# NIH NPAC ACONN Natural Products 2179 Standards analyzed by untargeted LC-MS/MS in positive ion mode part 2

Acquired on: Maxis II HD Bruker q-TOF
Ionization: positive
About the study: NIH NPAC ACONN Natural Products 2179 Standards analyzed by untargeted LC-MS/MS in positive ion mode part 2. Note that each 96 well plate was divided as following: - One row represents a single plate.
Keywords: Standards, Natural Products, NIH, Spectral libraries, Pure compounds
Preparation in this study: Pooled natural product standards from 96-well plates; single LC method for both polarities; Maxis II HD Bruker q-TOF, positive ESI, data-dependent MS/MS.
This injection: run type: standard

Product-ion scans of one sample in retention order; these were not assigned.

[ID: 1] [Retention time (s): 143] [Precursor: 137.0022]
# mz,I
95.0094,999
86.9918,799
95.9985,757
104.0150,529
86.0031,336
116.0072,195
77.9877,181
87.9946,172
97.0043,98
125.0086,88
76.9978,85
98.0060,48
107.9938,42
91.9987,41
98.9792,39
92.9511,35
99.9847,35
78.0126,32
74.0109,31
86.9173,30
91.9729,30
82.0073,29
89.9402,26
94.9094,26
102.9703,24
100.9911,22
134.9692,21
120.9665,21
END

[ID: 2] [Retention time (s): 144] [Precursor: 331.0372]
# mz,I
289.0458,999
271.0326,700
149.0605,539
152.9881,440
134.9813,400
229.0368,373
211.0297,326
118.9482,262
88.9333,213
105.0336,186
272.0303,181
187.0300,180
253.0189,180
81.0707,175
227.0081,171
124.0828,159
77.9210,155
135.1223,152
193.0157,141
111.1156,140
278.1041,127
157.1064,123
225.1293,122
193.9257,117
131.0182,115
165.1208,113
165.0776,111
101.0094,110
END

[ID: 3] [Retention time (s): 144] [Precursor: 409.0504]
# mz,I
289.0395,999
134.9790,577
271.0351,528
152.9904,434
229.0369,345
331.0363,338
170.9982,226
211.0302,207
193.0174,173
253.0206,162
151.0114,160
349.0455,159
247.0483,133
116.9678,110
165.0268,87
248.0716,81
140.0687,75
105.0685,72
250.9980,71
228.2074,69
217.0362,67
135.0445,63
214.9987,60
162.0775,59
119.0877,58
181.0224,58
143.0846,55
132.9978,54
END

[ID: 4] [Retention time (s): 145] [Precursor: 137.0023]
# mz,I
95.9984,999
86.9928,793
95.0094,758
104.0144,401
86.0026,400
77.9880,187
116.0050,163
87.9964,135
76.9963,100
78.0139,99
99.0054,95
125.0114,76
79.0202,74
116.9945,72
97.0068,58
90.0011,48
95.0341,38
85.9431,36
106.9969,34
118.9479,33
87.0400,24
118.9929,23
95.9398,23
91.8654,22
92.0569,22
100.9812,21
87.9280,21
72.9862,21
END

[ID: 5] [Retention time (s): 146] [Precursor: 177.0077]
# mz,I
95.0095,999
104.0144,551
86.0030,324
96.0055,265
116.0056,250
86.9974,129
117.0045,124
76.9972,115
147.0049,111
126.0104,97
105.0142,93
125.0102,89
117.9981,82
87.9977,74
97.0044,70
108.9973,66
107.0033,42
146.0084,39
118.9989,38
138.0017,35
107.9982,35
77.9884,33
98.9950,29
99.9927,28
102.9517,28
91.0536,23
END

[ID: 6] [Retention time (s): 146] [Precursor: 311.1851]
# mz,I
311.1839,999
172.9565,756
232.9610,320
76.9280,291
154.9414,287
190.9623,246
250.9670,243
79.0219,198
188.9696,124
293.1800,107
191.0112,106
203.0892,106
165.1424,102
121.0711,97
135.0876,95
215.1423,91
74.9292,90
142.0495,90
137.1284,82
139.9186,81
157.9316,81
138.9445,80
217.1760,80
175.9382,79
138.9895,76
171.0013,74
173.0132,70
208.9752,69
END

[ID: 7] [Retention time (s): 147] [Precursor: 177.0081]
# mz,I
95.0091,999
104.0144,489
86.0024,328
96.0062,303
116.0052,181
117.0041,171
86.9992,157
105.0145,143
87.9951,127
117.9993,95
126.0077,94
97.0022,85
107.0030,82
147.0078,76
146.0089,75
108.9961,66
125.0126,54
107.9965,43
91.0555,33
106.0115,31
99.9924,28
77.9847,28
76.9972,25
119.0009,20
END

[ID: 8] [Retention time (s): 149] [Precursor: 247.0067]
# mz,I
159.0077,999
187.0023,869
186.9287,840
143.0114,507
171.9043,473
168.9174,344
125.0034,329
168.9912,305
153.8941,288
143.9845,286
90.9016,215
189.9152,134
140.9959,115
108.9144,85
125.9749,76
177.0208,66
185.0088,60
204.9425,54
117.0136,46
118.9113,43
158.9757,38
188.9218,37
123.0067,34
99.0039,34
187.9272,31
145.0065,29
145.9829,28
72.9386,27
END

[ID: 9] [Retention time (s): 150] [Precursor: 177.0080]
# mz,I
95.0090,999
104.0143,431
96.0061,269
86.0025,269
116.0054,184
117.0039,178
105.0124,152
86.9926,138
97.0040,99
118.0003,91
125.0112,85
147.0057,79
126.0113,77
76.9967,76
146.0077,64
108.9947,52
87.9968,51
78.9877,28
159.0096,24
77.9951,21
107.0008,21
106.0098,20
END

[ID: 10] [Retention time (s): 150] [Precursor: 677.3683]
# mz,I
677.3698,999
111.0427,29
133.0903,28
410.1599,24
579.3002,20
364.1474,17
159.0064,16
456.2551,15
429.1845,15
229.1550,15
315.1680,15
203.1466,15
282.1233,14
445.2605,13
334.0115,13
171.0819,13
314.0890,13
215.1346,12
582.1982,12
633.3116,12
652.3580,12
140.0094,12
375.1282,12
460.2349,12
161.0123,11
619.3230,11
185.1332,11
398.2849,11
END

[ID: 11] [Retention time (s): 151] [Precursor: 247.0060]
# mz,I
159.0075,999
187.0025,714
143.0124,591
186.9287,580
143.9841,499
168.9925,420
153.8952,363
168.9182,310
90.9030,277
140.9968,273
171.9047,245
125.0028,236
189.9167,188
188.9275,100
173.8984,73
99.0066,59
153.9716,54
191.9209,51
143.0490,51
145.0658,44
106.0703,40
120.9115,39
108.9125,36
229.1797,36
138.0465,35
177.0204,34
172.0887,33
162.0667,30
END

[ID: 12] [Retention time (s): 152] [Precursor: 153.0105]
# mz,I
97.0083,999
78.9964,525
140.9793,464
141.9892,410
141.0186,315
123.0059,305
101.0171,279
117.9210,162
122.9666,138
104.9976,134
110.0197,126
139.0024,126
74.9260,122
74.9788,114
109.0091,105
118.0146,101
137.9280,101
90.9767,98
98.0330,91
127.0000,89
132.0157,89
106.9901,85
100.9940,78
104.9563,71
122.9432,67
90.9039,66
123.9749,51
150.9600,49
END

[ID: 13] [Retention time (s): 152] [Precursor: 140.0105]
# mz,I
97.0081,999
110.0097,470
80.9929,464
124.9662,397
99.0019,391
78.9928,367
79.0211,162
108.9468,152
115.0078,144
110.9878,137
127.9555,137
119.0177,129
125.0028,129
111.9981,128
100.0069,127
79.9832,117
92.9731,96
98.9786,88
137.9458,85
101.0070,64
END

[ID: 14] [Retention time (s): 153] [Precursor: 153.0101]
# mz,I
97.0083,999
123.0085,482
141.0159,347
88.9910,319
90.9823,311
110.0204,310
140.9824,255
108.9890,232
108.9598,206
114.9938,172
132.0118,167
118.0166,161
141.9842,151
78.9851,150
101.0149,126
79.0089,112
93.0723,109
101.8978,105
90.9475,103
104.9986,98
137.9291,94
106.9765,83
125.9188,76
117.9808,46
END

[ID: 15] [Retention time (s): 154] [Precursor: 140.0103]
# mz,I
99.0033,999
97.0081,513
110.0098,341
88.9905,316
90.9887,280
108.9693,201
79.0045,184
89.9889,169
117.0150,164
140.0102,152
77.0175,138
126.9994,125
124.9677,121
79.0197,114
107.0070,103
110.9897,98
125.9710,90
107.9627,80
96.9801,77
END

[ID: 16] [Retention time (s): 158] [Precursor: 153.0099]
# mz,I
97.0070,999
101.0159,519
78.9974,452
110.0191,365
141.0155,265
141.9887,240
140.9741,235
108.9950,191
92.0574,189
118.0158,148
146.0300,143
90.9760,135
116.0007,127
123.0079,114
106.9737,112
125.9894,102
122.9676,96
100.9419,91
108.9618,89
91.0000,85
123.9758,77
105.0475,76
132.0107,72
72.9362,70
141.9327,61
100.9155,49
144.9157,47
138.9991,45
END

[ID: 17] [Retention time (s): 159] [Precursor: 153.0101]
# mz,I
97.0084,999
78.9965,836
141.0166,518
110.0211,354
123.9772,283
101.0158,235
106.9778,169
109.0303,155
79.0220,138
140.9780,113
141.9931,105
106.9592,103
105.9652,98
123.0074,98
88.9624,96
127.0027,92
138.9983,84
108.9877,63
100.9429,60
119.9038,58
END

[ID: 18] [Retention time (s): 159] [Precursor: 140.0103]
# mz,I
97.0074,999
124.9660,915
99.0022,721
78.9982,620
80.9904,481
110.0123,373
88.9924,331
125.9677,300
117.0143,269
125.0021,245
78.9578,186
111.0090,169
90.9907,161
93.9866,153
102.8632,151
89.9933,137
128.0076,120
95.0084,104
122.9875,90
END

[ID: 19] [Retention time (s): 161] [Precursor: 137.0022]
# mz,I
95.9989,999
95.0088,917
86.9927,878
86.0025,463
104.0141,376
77.9878,236
76.9966,147
116.0049,87
97.0031,85
78.0120,56
108.0095,56
125.0116,50
86.9698,44
109.0070,35
74.9735,34
108.9927,30
95.0749,28
100.9905,27
118.9929,26
80.9955,26
117.0017,25
103.9773,25
101.9175,23
80.0133,22
78.9470,22
82.0044,21
END

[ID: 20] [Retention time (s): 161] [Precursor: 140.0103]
# mz,I
97.0065,999
80.9939,942
99.0052,908
78.9970,627
124.9640,531
125.0012,430
86.9926,370
117.0122,268
95.9987,249
131.9942,234
93.9823,212
106.9919,201
129.9716,196
107.0118,192
99.0609,170
128.0053,169
110.0107,154
91.9675,151
END

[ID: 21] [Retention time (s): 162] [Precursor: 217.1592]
# mz,I
105.0694,999
159.1186,870
91.0544,866
157.0102,692
131.0860,669
97.0075,516
119.0864,505
145.1029,484
117.0707,438
142.0780,406
144.0890,405
128.0616,348
103.0538,337
105.0437,325
157.1036,308
95.0105,289
199.1494,280
171.1185,278
92.0583,254
141.9888,244
115.0523,235
95.0869,232
130.0802,232
170.1133,220
175.1483,217
97.0656,199
129.0712,194
133.1018,192
END

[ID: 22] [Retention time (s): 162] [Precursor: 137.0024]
# mz,I
95.9988,999
95.0091,960
86.9920,554
86.0023,444
116.0057,321
77.9869,310
104.0138,252
97.0051,160
87.9277,126
126.0137,65
76.9933,57
125.0128,53
79.0197,49
74.0131,47
107.0176,40
118.9830,36
102.9497,36
107.9926,34
91.9788,28
73.9776,28
98.9791,24
79.0004,23
118.9483,22
END

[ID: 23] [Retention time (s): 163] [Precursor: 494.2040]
# mz,I
286.1805,999
203.1422,889
494.2027,637
448.1997,603
402.1899,554
332.1829,535
360.1832,253
314.1739,239
378.1880,190
287.1794,174
213.1259,160
342.1720,136
333.1876,128
268.1668,115
161.0955,108
476.1956,107
114.0553,100
258.1828,100
143.0889,97
150.9546,89
248.1689,89
449.1952,83
95.0855,81
147.0782,78
185.1295,72
204.1490,70
361.1801,70
171.1165,69
END

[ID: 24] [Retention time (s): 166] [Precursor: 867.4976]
# mz,I
434.2545,999
398.2339,894
416.2450,645
380.2229,423
159.0827,281
86.0953,221
435.2593,197
222.1477,178
352.2297,176
370.2372,166
187.1120,161
417.2537,161
362.2104,150
300.1961,145
239.1433,137
399.2353,133
267.1377,125
131.0866,121
135.0463,117
111.0443,112
334.2179,111
161.0970,109
249.1274,94
105.0692,89
135.0797,88
119.0872,85
177.0896,85
147.0807,80
END

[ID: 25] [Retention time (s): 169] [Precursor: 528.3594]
# mz,I
145.1019,999
401.2642,650
283.1748,579
217.1433,557
293.1421,524
119.0858,451
311.1517,427
277.1761,295
401.7664,285
274.1693,276
281.1429,254
250.1613,226
226.1481,225
201.1638,224
263.1318,212
189.1638,147
159.1186,146
511.3102,126
133.1013,120
146.1060,114
275.1295,111
493.3007,110
241.1550,99
329.1605,99
294.1487,73
481.2949,73
392.2582,72
299.1523,70
END

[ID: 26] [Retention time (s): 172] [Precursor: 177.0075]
# mz,I
95.0091,999
104.0147,366
96.0055,295
86.0023,286
116.0062,170
126.0115,163
86.9949,136
117.0026,134
125.0114,113
97.0035,103
105.0123,102
147.0056,101
117.9998,78
76.9981,66
108.9957,55
77.9893,54
107.0004,41
87.9963,37
146.0073,36
107.9941,36
78.9874,31
97.9934,31
110.9876,28
91.0555,25
END

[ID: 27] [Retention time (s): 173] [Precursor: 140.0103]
# mz,I
99.0041,999
97.0056,990
124.9670,552
98.9869,539
78.9978,436
78.9851,322
88.9871,254
125.9782,200
125.0012,183
110.0095,182
119.0173,180
101.9904,149
126.9782,149
76.9555,132
95.9983,128
115.0198,103
90.9867,102
117.0145,61
END

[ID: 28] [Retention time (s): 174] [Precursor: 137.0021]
# mz,I
95.0098,999
95.9987,899
86.9912,722
104.0131,615
86.0033,459
77.9870,262
116.0064,252
87.9301,158
87.9956,76
76.9924,67
97.0040,62
99.0055,57
87.0214,50
125.0119,45
101.9991,42
73.9806,35
95.0733,34
113.0235,32
109.9852,30
94.9777,29
105.0050,25
100.9921,25
86.0987,24
87.8635,22
105.9370,21
108.0073,21
END

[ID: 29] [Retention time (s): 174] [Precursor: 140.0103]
# mz,I
99.0025,999
97.0078,735
124.9670,300
117.0172,297
110.0140,232
78.9948,202
124.9880,176
133.9917,146
80.9923,100
108.9683,94
108.9999,74
122.9680,72
92.9907,71
90.9811,63
107.9419,46
END

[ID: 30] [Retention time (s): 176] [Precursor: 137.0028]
# mz,I
95.0092,999
86.9929,689
95.9989,580
104.0149,347
86.0031,275
77.9869,220
87.9281,91
116.0055,82
76.9976,69
87.9925,61
99.0060,47
102.9530,43
96.9992,39
108.0078,33
125.0105,28
95.1232,28
88.9946,28
78.9872,23
100.9827,21
END

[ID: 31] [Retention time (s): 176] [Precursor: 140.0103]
# mz,I
99.0043,999
97.0072,788
124.9678,547
117.0146,246
80.9926,158
97.9930,140
110.0105,133
125.9716,118
137.9452,97
119.0136,94
109.0143,68
115.0476,66
127.0013,41
END

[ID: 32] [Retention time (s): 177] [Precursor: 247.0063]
# mz,I
159.0076,999
143.0125,846
187.0028,617
171.9054,416
143.9845,393
153.8957,356
186.9292,311
140.9958,302
168.9932,284
125.0014,203
168.9198,128
99.0061,112
90.9043,100
109.9775,93
189.9140,87
204.9361,81
125.9716,74
97.0077,65
243.0609,65
171.9812,47
80.9928,46
144.9810,45
201.1329,41
154.8987,37
177.0211,37
138.0389,35
189.0592,33
141.9928,33
END

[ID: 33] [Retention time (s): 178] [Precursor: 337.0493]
# mz,I
337.0490,999
322.0245,768
306.0286,610
279.0082,305
294.0298,270
101.9511,266
277.0254,196
242.0574,167
307.0040,160
305.0208,140
197.9747,135
275.9883,120
307.0320,115
215.9845,91
252.0133,85
266.0368,84
293.0275,82
262.9976,78
231.0189,76
277.9948,74
265.0279,73
179.9626,73
137.9727,70
321.0121,68
212.0536,66
292.0114,62
221.0464,62
323.0343,58
END

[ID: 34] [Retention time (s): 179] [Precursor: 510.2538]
# mz,I
432.2382,999
414.2313,905
243.0615,397
396.2140,350
292.0968,340
350.2113,278
433.1786,257
368.2225,233
151.0414,219
222.1508,212
378.2057,208
483.2251,207
79.0191,194
237.1254,194
285.0765,187
433.2448,185
493.2022,172
119.0866,170
255.1371,169
86.0961,163
470.2071,154
226.0681,153
352.1116,152
285.1548,147
201.0541,144
311.1308,128
187.1146,124
309.2058,124
END

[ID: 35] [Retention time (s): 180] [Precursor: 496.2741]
# mz,I
382.2379,999
400.2471,771
269.1556,426
251.1412,336
383.2413,271
418.2582,212
459.2113,208
270.1599,205
185.1001,200
354.2393,190
265.1607,174
459.7148,174
211.1123,169
496.2777,167
255.1374,150
401.2588,150
173.0944,146
119.0854,138
336.2347,122
271.1770,115
201.0911,111
79.0209,110
187.0770,102
239.1430,98
86.0939,95
138.0913,95
159.0794,85
146.0998,81
END

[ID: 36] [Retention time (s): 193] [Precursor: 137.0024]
# mz,I
95.0092,999
86.9919,547
95.9984,494
104.0137,400
77.9860,212
116.0060,164
125.0112,124
86.0035,95
97.0060,90
80.0125,70
76.9990,64
87.9932,57
87.9286,47
95.9728,36
109.9859,34
105.0006,33
78.9789,33
105.0147,32
86.0808,30
95.8587,29
69.9808,28
102.9702,27
88.0133,20
END

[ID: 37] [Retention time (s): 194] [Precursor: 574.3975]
# mz,I
206.1559,999
107.0844,532
478.2283,443
178.1604,291
95.0844,222
159.1164,220
97.0651,209
161.1322,196
121.1041,166
157.1085,150
287.1699,135
150.0901,129
361.2797,124
133.0994,123
138.0946,118
398.2297,117
118.0882,115
93.0703,112
221.1372,112
135.0821,109
460.3369,104
145.1043,99
432.2788,99
242.1445,96
207.1603,96
185.1221,94
396.2734,93
497.2292,91
END

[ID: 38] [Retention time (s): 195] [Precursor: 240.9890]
# mz,I
180.9847,999
198.9950,800
162.9750,712
84.9579,706
134.9800,276
102.9721,173
152.9900,157
116.9683,129
171.0060,111
187.0231,104
99.0465,102
140.0046,98
161.0613,98
199.9953,89
197.0446,85
88.9360,76
138.9934,75
188.9903,73
184.9836,67
226.0255,64
217.9998,61
152.9687,60
157.0036,54
124.0133,40
END

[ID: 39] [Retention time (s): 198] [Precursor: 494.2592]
# mz,I
398.2328,999
206.1553,667
380.2228,612
334.2181,534
352.2299,515
416.2438,425
285.1501,321
336.2319,216
267.1389,208
239.1427,207
370.2360,204
362.2126,203
79.0204,187
107.0852,180
399.2338,169
119.0857,143
230.1545,141
221.1327,135
178.1590,113
335.2180,103
295.1347,102
251.1414,100
235.1486,99
218.1552,99
211.1478,96
310.2166,95
269.1533,94
381.2229,93
END

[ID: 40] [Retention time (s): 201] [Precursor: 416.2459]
# mz,I
206.1579,999
107.0848,846
380.2309,624
105.0684,617
362.2137,597
161.1321,545
398.2390,536
157.1026,481
220.1707,426
119.0859,405
171.1181,402
181.1017,386
185.1330,365
213.1214,333
284.1690,326
299.1849,299
207.1618,293
135.0831,280
352.2258,273
189.0972,270
178.1573,269
267.1373,267
111.0467,265
225.1652,254
136.0807,250
198.1015,250
221.1066,248
225.1244,246
END

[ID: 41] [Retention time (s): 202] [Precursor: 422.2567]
# mz,I
134.0814,999
116.0710,502
390.2264,270
161.1337,238
159.1177,209
225.1640,195
74.0586,140
105.0706,137
131.0851,136
362.2173,118
405.2532,105
187.1488,89
162.1395,85
189.1283,85
391.2374,85
145.1045,83
344.1573,77
175.1506,76
173.1364,71
214.0926,69
404.2479,63
96.0791,62
254.1137,62
171.1160,60
239.0741,60
325.1580,59
203.9359,59
200.0775,57
END

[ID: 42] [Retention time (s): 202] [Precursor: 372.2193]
# mz,I
140.0344,999
182.0823,609
372.2155,581
188.0564,471
184.0971,343
170.0433,292
105.0682,237
126.0551,228
354.2103,227
304.1566,209
156.0652,179
164.0713,170
203.1806,166
344.2231,144
136.0806,121
166.0883,116
141.0398,104
130.0783,103
161.1353,100
95.0514,100
274.1491,99
154.0833,84
187.1504,84
81.0679,83
286.1536,83
173.1337,82
91.0540,79
152.0730,74
END

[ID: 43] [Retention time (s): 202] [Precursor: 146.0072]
# mz,I
95.0095,999
95.9994,615
86.0028,513
104.0137,340
77.9880,301
77.0010,121
116.9937,111
134.9183,92
123.9937,83
108.9589,79
136.9346,76
98.0028,74
99.9579,73
117.9144,69
116.9757,68
87.9894,67
97.0063,65
86.9935,61
136.9209,61
87.9112,46
100.9449,44
88.9068,43
137.9352,41
125.0143,36
118.9292,21
119.9305,20
END

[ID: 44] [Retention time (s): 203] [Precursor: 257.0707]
# mz,I
243.0553,999
79.0198,986
134.9562,870
134.9774,685
152.9659,382
187.0380,380
101.9480,297
152.9902,261
225.0446,249
159.0836,245
175.0739,222
231.0341,217
209.0073,199
138.0259,190
161.0239,190
203.0714,190
141.0696,182
178.0343,172
245.0175,170
233.0148,169
148.0304,164
185.0578,161
120.9364,157
163.8863,151
255.0643,149
135.0227,148
251.0219,145
205.0285,138
END

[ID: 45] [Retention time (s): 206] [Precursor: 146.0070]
# mz,I
95.0086,999
104.0133,499
86.9907,451
77.9841,211
90.9487,205
94.9718,169
99.0037,161
118.9687,149
105.9135,144
97.0051,143
86.0006,115
106.9285,105
95.9974,102
116.9064,89
134.9211,62
END

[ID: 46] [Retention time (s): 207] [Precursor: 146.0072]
# mz,I
95.0097,999
95.9984,839
104.0137,472
99.0058,442
86.9949,362
116.0087,283
86.9766,232
72.9899,189
90.9542,180
89.9518,149
108.9613,135
86.0000,129
76.9973,122
98.9657,106
134.9788,98
120.9419,95
114.9132,92
116.9104,92
77.9873,90
70.9591,73
134.9220,68
118.9070,65
124.9986,65
105.9215,52
88.9508,50
END

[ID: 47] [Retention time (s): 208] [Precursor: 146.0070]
# mz,I
95.0091,999
95.9979,792
104.0189,661
134.9193,252
70.9530,216
90.9483,214
86.9940,208
77.9888,181
125.0078,151
72.9367,142
86.0012,142
119.9168,124
100.0763,118
97.0023,115
116.9138,113
116.0007,101
100.9496,100
131.0481,85
103.9249,79
END

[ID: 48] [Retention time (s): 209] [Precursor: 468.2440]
# mz,I
372.2178,999
354.2069,755
184.0976,691
344.2239,289
373.2186,148
328.2288,121
166.0869,114
355.2107,108
105.0698,104
161.1339,86
211.1481,82
182.0828,81
159.1180,75
324.1940,71
336.1989,71
187.1484,69
253.1604,68
154.0896,65
285.1863,62
156.0662,60
138.0925,56
144.0683,52
164.0723,50
81.0679,49
109.0284,49
185.1020,49
155.0876,43
170.0824,40
END

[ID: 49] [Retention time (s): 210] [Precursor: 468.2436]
# mz,I
372.2199,999
354.2089,562
184.0979,512
344.2220,257
355.2074,242
373.2172,165
328.2288,135
187.1490,132
166.0876,114
185.1039,102
182.0821,99
161.1327,96
105.0698,91
159.1169,77
126.0561,73
372.1805,69
154.0868,69
324.1981,65
170.0823,64
155.0858,57
345.2273,57
156.0654,55
164.0728,53
125.0620,53
285.1817,53
336.1970,51
253.1580,51
354.1283,50
END

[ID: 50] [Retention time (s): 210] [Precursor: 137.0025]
# mz,I
95.0083,999
95.9982,845
104.0158,552
86.9930,443
86.0032,400
77.9862,322
116.0064,163
125.0115,128
78.9777,71
116.9969,65
87.9297,60
78.0400,58
97.0011,58
74.0094,54
87.9902,48
96.9876,47
107.0010,47
103.9249,47
105.9299,46
124.9857,46
116.8892,42
99.0051,40
100.9387,22
END

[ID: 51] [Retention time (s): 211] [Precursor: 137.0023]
# mz,I
95.0098,999
95.9994,953
104.0133,543
86.9908,328
86.0031,214
94.9479,100
125.0096,64
76.9957,63
116.0073,60
108.0079,52
96.9985,46
93.0956,45
78.9711,39
95.0449,33
108.9863,33
95.9767,33
100.0032,31
106.9979,30
91.9745,30
100.9844,28
91.0999,28
105.9382,26
105.0457,24
126.1638,24
END
